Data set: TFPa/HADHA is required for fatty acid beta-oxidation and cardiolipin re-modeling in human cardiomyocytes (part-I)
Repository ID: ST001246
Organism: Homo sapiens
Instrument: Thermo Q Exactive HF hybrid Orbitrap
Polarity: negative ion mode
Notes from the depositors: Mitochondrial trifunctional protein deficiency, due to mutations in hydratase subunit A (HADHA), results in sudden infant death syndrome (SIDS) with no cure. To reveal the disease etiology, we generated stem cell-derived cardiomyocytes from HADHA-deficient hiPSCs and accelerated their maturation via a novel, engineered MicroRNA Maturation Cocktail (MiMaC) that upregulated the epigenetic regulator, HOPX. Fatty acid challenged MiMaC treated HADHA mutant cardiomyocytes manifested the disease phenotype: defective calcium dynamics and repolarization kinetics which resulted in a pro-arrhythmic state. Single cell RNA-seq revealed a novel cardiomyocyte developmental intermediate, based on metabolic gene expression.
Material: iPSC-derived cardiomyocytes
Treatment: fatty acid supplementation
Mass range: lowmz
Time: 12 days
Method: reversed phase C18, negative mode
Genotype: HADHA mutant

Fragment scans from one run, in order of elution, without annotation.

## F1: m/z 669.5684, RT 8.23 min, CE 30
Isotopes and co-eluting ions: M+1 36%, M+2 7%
strong (>30%): 84.9775 97.1140 108.8474 126.9206 254.8206 304.2505 490.4341

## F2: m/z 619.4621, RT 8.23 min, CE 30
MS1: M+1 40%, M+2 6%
strong (>30%): 559.4397
medium (5-30%): 71.0824 194.2104 436.0471

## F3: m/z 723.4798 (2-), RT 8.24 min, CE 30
strong (>30%): 279.2330
medium (5-30%): 152.9949 280.2371 415.2256

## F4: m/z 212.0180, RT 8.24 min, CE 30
strong (>30%): 92.0494 146.0966 148.1122
medium (5-30%): 134.0270 136.0428 141.0005 156.0114

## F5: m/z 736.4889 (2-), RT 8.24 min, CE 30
strong (>30%): 279.2330 305.2489
medium (5-30%): 152.9948 280.2365 306.2516 415.2256

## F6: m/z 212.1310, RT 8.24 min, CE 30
strong (>30%): 141.0005 146.0965 148.1122
medium (5-30%): 92.0493 134.0268 136.0430 156.0114

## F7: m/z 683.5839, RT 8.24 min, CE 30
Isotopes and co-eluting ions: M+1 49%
strong (>30%): 77.1009 90.9240 217.9433 217.9653 252.0000 384.9695 505.3203 509.7709 532.6190 574.1150

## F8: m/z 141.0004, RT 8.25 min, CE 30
strong (>30%): 115.8809 132.0220

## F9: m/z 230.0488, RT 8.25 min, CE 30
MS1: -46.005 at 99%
strong (>30%): 90.6563 118.5489 145.2654 184.0431 220.7000

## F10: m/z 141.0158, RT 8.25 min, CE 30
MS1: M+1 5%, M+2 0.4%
strong (>30%): 141.0196
medium (5-30%): 92.4263 126.3884

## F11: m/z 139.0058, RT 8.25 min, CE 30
strong (>30%): 96.9588 139.0058

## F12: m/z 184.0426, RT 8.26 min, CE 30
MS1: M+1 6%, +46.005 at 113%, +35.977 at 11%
strong (>30%): 184.0428
medium (5-30%): 76.9685 166.0320
weak (<5%): 94.9793 157.0512 182.0265
